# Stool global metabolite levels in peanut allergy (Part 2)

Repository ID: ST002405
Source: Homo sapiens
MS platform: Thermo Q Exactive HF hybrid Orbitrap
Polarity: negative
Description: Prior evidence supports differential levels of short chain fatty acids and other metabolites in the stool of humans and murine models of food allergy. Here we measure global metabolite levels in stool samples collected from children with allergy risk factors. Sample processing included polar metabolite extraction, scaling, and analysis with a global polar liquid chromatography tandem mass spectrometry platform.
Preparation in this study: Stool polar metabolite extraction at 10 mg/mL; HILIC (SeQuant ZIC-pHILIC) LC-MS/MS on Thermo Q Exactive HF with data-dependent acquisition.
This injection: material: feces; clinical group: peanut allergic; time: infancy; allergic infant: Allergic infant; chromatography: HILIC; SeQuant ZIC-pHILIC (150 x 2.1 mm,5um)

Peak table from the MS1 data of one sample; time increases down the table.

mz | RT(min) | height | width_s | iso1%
443.2106 | 2.88 | 1.1e5 | 12 | -
300.1638 | 2.88 | 1.1e5 | 10 | -
281.1628 | 2.88 | 1.0e5 | 16 | -
267.0982 | 2.88 | 9.9e4 | 14 | -
567.2994 | 2.88 | 9.9e4 | 14 | -
497.2578 | 2.88 | 9.6e4 | 11 | -
299.1653 | 2.88 | 9.2e4 | 10 | -
241.1490 | 2.88 | 9.0e4 | 10 | -
319.1398 | 2.88 | 8.8e4 | 6 | -
575.3259 | 2.88 | 8.2e4 | 10 | -
525.2524 | 2.88 | 7.9e4 | 23 | -
335.2231 | 2.88 | 7.7e4 | 8 | -
270.1385 | 2.88 | 7.6e4 | 30 | -
507.3325 | 2.88 | 6.9e4 | 18 | -
499.2741 | 2.88 | 6.3e4 | 8 | -
499.2367 | 2.88 | 6.2e4 | 10 | -
295.2277 | 2.91 | 3.6e5 | 16 | 30
246.1276 | 2.91 | 3.2e5 | 14 | 28
341.1696 | 2.91 | 2.8e5 | 14 | 39
425.1640 | 2.91 | 2.8e5 | 14 | 22
513.2528 | 2.91 | 2.1e5 | 18 | -
277.6479 | 2.91 | 1.7e5 | 15 | 43
225.1858 | 2.91 | 1.7e5 | 14 | -
292.1513 | 2.91 | 1.6e5 | 31 | -
509.2573 | 2.91 | 1.6e5 | 23 | -
239.2013 | 2.91 | 1.5e5 | 12 | -
571.2945 | 2.91 | 1.4e5 | 18 | -
293.1593 | 2.91 | 1.4e5 | 19 | -
244.0771 | 2.91 | 1.3e5 | 9 | -
298.1487 | 2.91 | 1.3e5 | 7 | -
484.3013 | 2.91 | 1.2e5 | 14 | -
274.1062 | 2.91 | 1.1e5 | 23 | -
257.2119 | 2.91 | 1.1e5 | 14 | -
371.1896 | 2.91 | 1.0e5 | 10 | -
334.1621 | 2.91 | 1.0e5 | 12 | -
333.2069 | 2.91 | 9.6e4 | 15 | -
303.1270 | 2.91 | 9.5e4 | 19 | -
248.1433 | 2.91 | 8.8e4 | 14 | -
347.2229 | 2.91 | 8.4e4 | 12 | -
479.2467 | 2.91 | 6.9e4 | 18 | -
304.1066 | 2.91 | 6.6e4 | 17 | -
265.1811 | 2.91 | 4.8e4 | 14 | -
214.1119 | 2.94 | 3.7e5 | 15 | 24
311.2226 | 2.94 | 3.6e5 | 16 | -
213.1855 | 2.94 | 3.6e5 | 15 | -
276.1563 | 2.94 | 3.3e5 | 20 | 29
293.1758 | 2.94 | 2.3e5 | 14 | -
355.1671 | 2.94 | 2.2e5 | 14 | 48
220.0939 | 2.94 | 2.0e5 | 14 | -
272.1322 | 2.94 | 2.0e5 | 14 | -
584.2599 | 2.94 | 1.9e5 | 12 | -
309.2072 | 2.94 | 1.8e5 | 11 | -
446.2368 | 2.94 | 1.8e5 | 19 | -
93.0335 | 2.94 | 1.6e5 | 14 | -
249.0962 | 2.94 | 1.6e5 | 11 | -
569.3156 | 2.94 | 1.5e5 | 14 | 50
225.3071 | 2.94 | 1.4e5 | 15 | -
238.1429 | 2.94 | 1.2e5 | 13 | -
272.6378 | 2.94 | 1.2e5 | 11 | -
361.2385 | 2.94 | 1.2e5 | 20 | -
267.1970 | 2.94 | 1.1e5 | 14 | -
114.9352 | 2.94 | 1.0e5 | 30 | -
265.1083 | 2.94 | 1.0e5 | 14 | -
299.3516 | 2.94 | 9.5e4 | 12 | -
356.1747 | 2.94 | 9.4e4 | 22 | -
573.3471 | 2.94 | 9.1e4 | 10 | -
245.1200 | 2.94 | 9.1e4 | 13 | -
348.1772 | 2.94 | 8.2e4 | 18 | -
107.8889 | 2.94 | 5.6e4 | 16 | -
297.1170 | 2.98 | 3.4e5 | 14 | 29
327.1541 | 2.98 | 3.3e5 | 15 | -
275.1488 | 2.98 | 3.2e5 | 25 | -
515.2321 | 2.98 | 2.1e5 | 15 | -
369.1741 | 2.98 | 1.9e5 | 14 | -
303.6101 | 2.98 | 1.8e5 | 21 | -
247.1701 | 2.98 | 1.7e5 | 11 | -
283.6434 | 2.98 | 1.6e5 | 23 | -
337.1568 | 2.98 | 1.5e5 | 12 | -
335.1699 | 2.98 | 1.5e5 | 20 | -
415.2813 | 2.98 | 1.5e5 | 18 | -
324.1326 | 2.98 | 1.4e5 | 21 | -
226.9212 | 2.98 | 1.2e5 | 15 | -
337.2383 | 2.98 | 1.0e5 | 12 | -
101.0597 | 2.98 | 8.9e4 | 32 | -
107.8845 | 2.98 | 6.8e4 | 17 | -
248.1250 | 3.01 | 3.5e5 | 32 | -
299.2014 | 3.01 | 3.2e5 | 17 | 30
415.2158 | 3.01 | 2.7e5 | 17 | -
185.1540 | 3.01 | 2.0e5 | 16 | -
290.1354 | 3.01 | 1.8e5 | 19 | -
241.5966 | 3.01 | 1.7e5 | 10 | -
238.0104 | 3.01 | 1.6e5 | 15 | -
257.1302 | 3.01 | 1.5e5 | 16 | -
268.1410 | 3.01 | 1.4e5 | 16 | -
315.2539 | 3.01 | 1.2e5 | 14 | -
281.0761 | 3.01 | 1.2e5 | 17 | -
481.2626 | 3.01 | 1.2e5 | 18 | -
284.6334 | 3.01 | 1.1e5 | 14 | -
343.1669 | 3.01 | 1.1e5 | 23 | -
197.0725 | 3.01 | 1.1e5 | 14 | -
286.1516 | 3.01 | 1.0e5 | 10 | -
455.2472 | 3.01 | 1.0e5 | 13 | -
229.1804 | 3.01 | 9.2e4 | 12 | -
253.1806 | 3.01 | 9.0e4 | 18 | -
294.1670 | 3.01 | 8.9e4 | 15 | -
357.1643 | 3.01 | 8.8e4 | 19 | -
275.6458 | 3.01 | 8.4e4 | 20 | -
197.1015 | 3.01 | 8.1e4 | 10 | -
415.1792 | 3.01 | 6.9e4 | 17 | -
313.2383 | 3.04 | 2.5e5 | 19 | -
256.1309 | 3.04 | 2.0e5 | 14 | -
256.6250 | 3.04 | 1.9e5 | 10 | -
311.1860 | 3.04 | 1.7e5 | 12 | -
234.1176 | 3.04 | 1.6e5 | 10 | -
298.1246 | 3.04 | 1.6e5 | 22 | -
244.1009 | 3.04 | 1.3e5 | 12 | -
285.1618 | 3.04 | 1.1e5 | 17 | -
276.1381 | 3.04 | 1.1e5 | 15 | -
377.2334 | 3.04 | 1.0e5 | 14 | -
231.1037 | 3.04 | 9.4e4 | 8 | -
275.1387 | 3.04 | 9.4e4 | 10 | -
284.1356 | 3.04 | 9.3e4 | 20 | -
465.2311 | 3.04 | 9.1e4 | 8 | -
447.2398 | 3.04 | 7.7e4 | 12 | -
238.1116 | 3.04 | 6.7e4 | 17 | -
215.1649 | 3.07 | 3.4e5 | 12 | -
451.2162 | 3.07 | 2.8e5 | 19 | -
232.0772 | 3.07 | 2.0e5 | 15 | -
467.2470 | 3.07 | 2.0e5 | 19 | -
543.2632 | 3.07 | 1.8e5 | 23 | 34
243.1963 | 3.07 | 1.8e5 | 12 | -
439.1426 | 3.07 | 1.6e5 | 15 | -
313.1194 | 3.07 | 1.5e5 | 13 | -
388.2574 | 3.07 | 1.4e5 | 17 | -
169.1227 | 3.07 | 1.4e5 | 8 | -
358.1722 | 3.07 | 1.4e5 | 20 | 29
207.0858 | 3.07 | 1.3e5 | 21 | -
234.1273 | 3.07 | 1.3e5 | 15 | -
167.1072 | 3.07 | 1.2e5 | 13 | -
239.1647 | 3.07 | 1.2e5 | 19 | -
292.6530 | 3.07 | 1.1e5 | 17 | -
275.1304 | 3.07 | 9.8e4 | 18 | -
301.1562 | 3.07 | 9.1e4 | 22 | -
270.1017 | 3.07 | 8.4e4 | 13 | -
284.1538 | 3.11 | 3.7e5 | 23 | 34
283.1462 | 3.11 | 3.3e5 | 28 | 31
305.1757 | 3.11 | 3.2e5 | 13 | -
387.2536 | 3.11 | 3.1e5 | 24 | -
214.0837 | 3.11 | 2.8e5 | 13 | -
247.1169 | 3.11 | 2.7e5 | 30 | -
335.1864 | 3.11 | 2.7e5 | 13 | -
335.1514 | 3.11 | 2.6e5 | 34 | -
253.1173 | 3.11 | 2.4e5 | 13 | -
849.4689 | 3.11 | 2.3e5 | 22 | -
291.1436 | 3.11 | 2.2e5 | 30 | -
441.1587 | 3.11 | 2.0e5 | 19 | -
515.2681 | 3.11 | 2.0e5 | 21 | -
261.0802 | 3.11 | 1.5e5 | 30 | -
364.1402 | 3.11 | 1.4e5 | 11 | -
410.2004 | 3.11 | 1.4e5 | 17 | -
806.4461 | 3.11 | 1.1e5 | 24 | -
228.1174 | 3.11 | 1.0e5 | 15 | -
187.1334 | 3.11 | 1.0e5 | 8 | -
353.2330 | 3.11 | 1.0e5 | 11 | -
194.0959 | 3.11 | 9.2e4 | 10 | -
275.1938 | 3.11 | 8.9e4 | 17 | -
369.1477 | 3.11 | 8.7e4 | 13 | -
223.0887 | 3.11 | 8.7e4 | 15 | -
229.0989 | 3.11 | 7.7e4 | 22 | -
206.0780 | 3.14 | 2.5e5 | 20 | -
155.1070 | 3.14 | 1.8e5 | 9 | -
247.0781 | 3.14 | 1.7e5 | 13 | -
373.2746 | 3.14 | 1.5e5 | 17 | -
323.1509 | 3.14 | 1.5e5 | 15 | -
205.6043 | 3.14 | 1.4e5 | 5 | -
401.2327 | 3.14 | 1.2e5 | 20 | -
184.0828 | 3.14 | 1.2e5 | 11 | -
197.1180 | 3.14 | 1.1e5 | 15 | -
243.1328 | 3.14 | 9.8e4 | 13 | -
199.1333 | 3.14 | 9.4e4 | 9 | -
246.1094 | 3.14 | 9.3e4 | 13 | -
212.0780 | 3.14 | 9.2e4 | 10 | -
220.1117 | 3.14 | 8.9e4 | 9 | -
263.1122 | 3.14 | 6.2e4 | 13 | -
401.2178 | 3.17 | 3.7e5 | 11 | 24
214.1018 | 3.17 | 2.9e5 | 11 | -
242.1251 | 3.17 | 1.9e5 | 22 | -
342.1406 | 3.17 | 1.9e5 | 13 | -
300.1485 | 3.17 | 1.6e5 | 20 | -
309.1347 | 3.17 | 1.1e5 | 11 | -
231.0692 | 3.17 | 1.1e5 | 11 | -
893.4930 | 3.17 | 1.1e5 | 15 | -
275.6505 | 3.17 | 1.1e5 | 24 | -
805.4061 | 3.17 | 1.1e5 | 11 | -
343.6507 | 3.17 | 9.6e4 | 16 | -
273.1439 | 3.17 | 8.7e4 | 17 | -
201.1128 | 3.17 | 8.2e4 | 14 | -
433.3323 | 3.17 | 8.1e4 | 11 | -
239.1016 | 3.17 | 7.9e4 | 22 | -
282.1470 | 3.17 | 6.7e4 | 7 | -
187.0881 | 3.19 | 3.7e5 | 13 | -
240.1092 | 3.19 | 3.5e5 | 30 | -
805.4426 | 3.19 | 3.2e5 | 20 | -
223.1261 | 3.19 | 2.9e5 | 12 | -
290.1165 | 3.19 | 2.7e5 | 26 | 42
165.0404 | 3.19 | 2.5e5 | 15 | -
203.5885 | 3.19 | 2.4e5 | 11 | -
219.1040 | 3.19 | 2.3e5 | 17 | -
765.4475 | 3.19 | 2.2e5 | 20 | 47
283.1296 | 3.19 | 2.2e5 | 14 | -
183.5908 | 3.19 | 1.9e5 | 14 | -
244.1122 | 3.19 | 1.6e5 | 13 | -
271.5986 | 3.19 | 1.5e5 | 20 | -
634.3724 | 3.19 | 1.4e5 | 14 | -
457.1891 | 3.19 | 1.3e5 | 14 | -
435.2748 | 3.19 | 1.3e5 | 16 | -
264.1284 | 3.19 | 1.3e5 | 13 | -
329.2328 | 3.19 | 1.2e5 | 13 | -
206.0960 | 3.19 | 1.2e5 | 18 | -
590.3468 | 3.19 | 1.2e5 | 13 | -
299.1408 | 3.19 | 1.1e5 | 21 | -
521.3477 | 3.19 | 9.5e4 | 16 | -
238.0591 | 3.19 | 9.4e4 | 7 | -
250.1226 | 3.19 | 8.9e4 | 26 | -
370.2052 | 3.19 | 8.8e4 | 7 | -
893.4585 | 3.19 | 8.1e4 | 11 | -
717.3545 | 3.19 | 7.5e4 | 18 | -
257.1123 | 3.19 | 7.4e4 | 14 | -
233.0368 | 3.23 | 3.3e5 | 11 | -
721.4219 | 3.23 | 2.7e5 | 20 | 36
447.3113 | 3.23 | 2.4e5 | 24 | 34
244.9973 | 3.23 | 2.2e5 | 11 | -
293.1404 | 3.23 | 1.6e5 | 18 | -
93.0335 | 3.23 | 1.3e5 | 15 | -
264.1200 | 3.23 | 1.3e5 | 38 | -
517.2841 | 3.23 | 1.3e5 | 14 | -
208.1119 | 3.23 | 1.3e5 | 13 | -
387.1855 | 3.23 | 1.2e5 | 15 | -
249.1326 | 3.23 | 1.1e5 | 11 | -
216.0912 | 3.23 | 1.1e5 | 15 | -
809.4739 | 3.23 | 1.1e5 | 16 | -
225.0695 | 3.23 | 1.1e5 | 26 | -
222.1182 | 3.23 | 1.1e5 | 16 | -
205.0981 | 3.23 | 1.1e5 | 19 | -
185.1112 | 3.23 | 1.0e5 | 7 | -
245.9358 | 3.23 | 9.9e4 | 7 | -
459.2752 | 3.23 | 9.0e4 | 13 | -
850.4719 | 3.23 | 8.9e4 | 16 | -
338.1710 | 3.23 | 8.5e4 | 14 | -
206.5796 | 3.23 | 7.4e4 | 17 | -
206.6120 | 3.26 | 3.4e5 | 14 | 31
261.1782 | 3.26 | 2.6e5 | 30 | -
205.0700 | 3.26 | 1.2e5 | 14 | -
186.5945 | 3.26 | 1.2e5 | 11 | -
447.2597 | 3.26 | 1.0e5 | 9 | -
185.1179 | 3.26 | 9.5e4 | 11 | -
609.3638 | 3.26 | 9.2e4 | 16 | -
182.0089 | 3.26 | 7.7e4 | 9 | -
273.0980 | 3.26 | 5.9e4 | 13 | -
589.3439 | 3.29 | 3.6e5 | 14 | -
633.3696 | 3.29 | 3.4e5 | 18 | -
545.3175 | 3.29 | 3.1e5 | 13 | 35
457.1538 | 3.29 | 2.5e5 | 13 | -
425.2002 | 3.29 | 2.4e5 | 14 | -
211.1449 | 3.29 | 2.4e5 | 14 | -
257.0939 | 3.29 | 1.8e5 | 16 | -
380.1167 | 3.29 | 1.7e5 | 11 | -
389.4076 | 3.29 | 1.7e5 | 16 | -
255.0800 | 3.29 | 1.6e5 | 11 | -
445.2957 | 3.29 | 1.6e5 | 14 | -
678.3998 | 3.29 | 1.4e5 | 16 | -
414.2318 | 3.29 | 1.3e5 | 11 | -
240.6110 | 3.29 | 1.2e5 | 13 | -
260.1071 | 3.29 | 1.1e5 | 12 | -
263.6277 | 3.29 | 1.1e5 | 16 | -
141.0914 | 3.29 | 1.0e5 | 7 | -
231.0862 | 3.29 | 8.9e4 | 11 | -
351.1470 | 3.29 | 8.2e4 | 11 | -
195.0858 | 3.29 | 6.7e4 | 9 | -
225.1494 | 3.29 | 6.7e4 | 20 | -
291.6451 | 3.29 | 5.7e4 | 20 | -
379.1399 | 3.32 | 3.7e5 | 16 | 31
501.2912 | 3.32 | 3.2e5 | 11 | -
344.1896 | 3.32 | 2.7e5 | 16 | -
329.1508 | 3.32 | 2.5e5 | 19 | -
253.1339 | 3.32 | 1.7e5 | 13 | -
248.1702 | 3.32 | 1.7e5 | 17 | -
182.5830 | 3.32 | 1.6e5 | 16 | -
213.0944 | 3.32 | 1.6e5 | 7 | -
161.0724 | 3.32 | 1.6e5 | 13 | -
231.6204 | 3.32 | 1.3e5 | 7 | -
340.2126 | 3.32 | 1.2e5 | 9 | -
204.0622 | 3.32 | 1.1e5 | 11 | -
213.1599 | 3.32 | 1.0e5 | 18 | -
114.9354 | 3.32 | 1.0e5 | 16 | -
673.3277 | 3.32 | 1.0e5 | 16 | -
211.0881 | 3.32 | 9.7e4 | 11 | -
493.3170 | 3.32 | 9.6e4 | 22 | -
465.1955 | 3.32 | 9.2e4 | 11 | -
247.6191 | 3.32 | 7.7e4 | 14 | -
853.4996 | 3.32 | 7.4e4 | 20 | -
541.3744 | 3.32 | 7.1e4 | 13 | -
352.1540 | 3.35 | 3.8e5 | 25 | 40
342.1742 | 3.35 | 3.4e5 | 19 | -
541.2860 | 3.35 | 3.0e5 | 15 | 29
169.6021 | 3.35 | 2.8e5 | 13 | -
497.2599 | 3.35 | 2.6e5 | 11 | -
252.9936 | 3.35 | 2.5e5 | 13 | 20
457.2649 | 3.35 | 2.4e5 | 11 | -
272.6064 | 3.35 | 2.3e5 | 9 | -
200.0923 | 3.35 | 2.2e5 | 13 | -
218.1291 | 3.35 | 2.2e5 | 13 | -
343.1486 | 3.35 | 2.2e5 | 32 | -
283.1913 | 3.35 | 1.9e5 | 19 | -
461.2907 | 3.35 | 1.9e5 | 20 | -
259.1627 | 3.35 | 1.2e5 | 23 | -
531.2628 | 3.35 | 1.2e5 | 7 | -
277.1557 | 3.35 | 1.2e5 | 7 | -
298.1282 | 3.35 | 1.1e5 | 14 | -
265.1278 | 3.35 | 1.1e5 | 20 | -
345.1458 | 3.35 | 1.1e5 | 9 | -
436.3147 | 3.35 | 9.7e4 | 7 | -
295.1734 | 3.35 | 7.9e4 | 9 | -
512.2681 | 3.35 | 7.6e4 | 9 | -
438.2619 | 3.35 | 7.4e4 | 18 | -
341.1355 | 3.35 | 7.4e4 | 9 | -
232.0494 | 3.38 | 3.0e5 | 13 | -
250.0870 | 3.38 | 2.4e5 | 11 | -
136.0396 | 3.38 | 2.4e5 | 11 | -
413.2391 | 3.38 | 2.3e5 | 11 | -
379.2121 | 3.38 | 1.8e5 | 11 | -
456.1694 | 3.38 | 1.7e5 | 8 | -
225.0596 | 3.38 | 1.7e5 | 9 | -
246.1443 | 3.38 | 1.6e5 | 13 | -
171.1023 | 3.38 | 1.3e5 | 9 | -
238.1081 | 3.38 | 1.2e5 | 17 | -
297.1090 | 3.38 | 1.2e5 | 17 | -
505.1832 | 3.38 | 1.2e5 | 14 | -
393.1193 | 3.38 | 1.1e5 | 7 | -
483.2539 | 3.38 | 8.5e4 | 9 | -
331.1298 | 3.41 | 3.7e5 | 11 | -
260.1704 | 3.41 | 3.5e5 | 23 | -
252.9903 | 3.41 | 2.9e5 | 9 | 17
312.1925 | 3.41 | 2.8e5 | 9 | -
553.2942 | 3.41 | 2.6e5 | 13 | -
194.9271 | 3.41 | 2.0e5 | 8 | -
306.1219 | 3.41 | 1.7e5 | 13 | -
213.6016 | 3.41 | 1.3e5 | 7 | -
246.0038 | 3.41 | 1.3e5 | 11 | -
159.1019 | 3.41 | 1.2e5 | 10 | -
331.1495 | 3.41 | 1.2e5 | 16 | -
234.2383 | 3.41 | 1.1e5 | 8 | -
262.6201 | 3.44 | 3.8e5 | 19 | 36
435.3111 | 3.44 | 3.6e5 | 17 | -
378.1326 | 3.44 | 3.5e5 | 19 | 51
318.1745 | 3.44 | 3.5e5 | 10 | -
269.1142 | 3.44 | 3.2e5 | 10 | -
164.9775 | 3.44 | 2.5e5 | 10 | -
352.1871 | 3.44 | 2.0e5 | 15 | -
551.2810 | 3.44 | 1.8e5 | 11 | -
480.3047 | 3.44 | 1.5e5 | 17 | -
269.0776 | 3.44 | 1.4e5 | 17 | -
757.2724 | 3.44 | 1.4e5 | 11 | -
299.1036 | 3.44 | 1.4e5 | 8 | -
119.0494 | 3.44 | 1.3e5 | 8 | -
250.1137 | 3.44 | 1.0e5 | 11 | -
537.3427 | 3.47 | 3.7e5 | 10 | -
291.0872 | 3.47 | 3.3e5 | 10 | -
611.3804 | 3.47 | 3.3e5 | 17 | -
252.0876 | 3.47 | 3.3e5 | 11 | -
235.0536 | 3.47 | 3.2e5 | 14 | -
96.9580 | 3.47 | 2.8e5 | 40 | -
267.1602 | 3.47 | 2.5e5 | 18 | -
292.1511 | 3.47 | 2.0e5 | 10 | -
158.0671 | 3.47 | 2.0e5 | 12 | -
535.3267 | 3.47 | 1.8e5 | 12 | -
256.1681 | 3.47 | 1.7e5 | 14 | -
270.1834 | 3.47 | 1.7e5 | 27 | -
391.1369 | 3.47 | 1.6e5 | 10 | -
248.1070 | 3.47 | 1.5e5 | 25 | -
234.1541 | 3.51 | 3.5e5 | 14 | -
270.1203 | 3.51 | 3.4e5 | 17 | -
208.1284 | 3.51 | 3.2e5 | 10 | -
539.3587 | 3.51 | 3.2e5 | 17 | -
253.1442 | 3.51 | 3.0e5 | 10 | 28
249.1147 | 3.51 | 2.8e5 | 12 | -
279.1250 | 3.51 | 2.6e5 | 16 | -
567.3162 | 3.51 | 2.5e5 | 18 | -
240.0746 | 3.51 | 2.4e5 | 10 | -
312.1139 | 3.51 | 2.1e5 | 12 | -
451.3425 | 3.51 | 2.0e5 | 14 | -
386.2005 | 3.51 | 1.9e5 | 10 | -
260.6717 | 3.51 | 1.9e5 | 10 | -
215.0915 | 3.51 | 1.8e5 | 8 | -
96.9568 | 3.51 | 1.3e5 | 15 | -
467.3012 | 3.51 | 1.2e5 | 12 | -
255.5716 | 3.51 | 1.1e5 | 20 | -
282.1470 | 3.51 | 1.0e5 | 12 | -
317.1425 | 3.51 | 9.4e4 | 10 | -
411.2385 | 3.51 | 9.0e4 | 19 | -
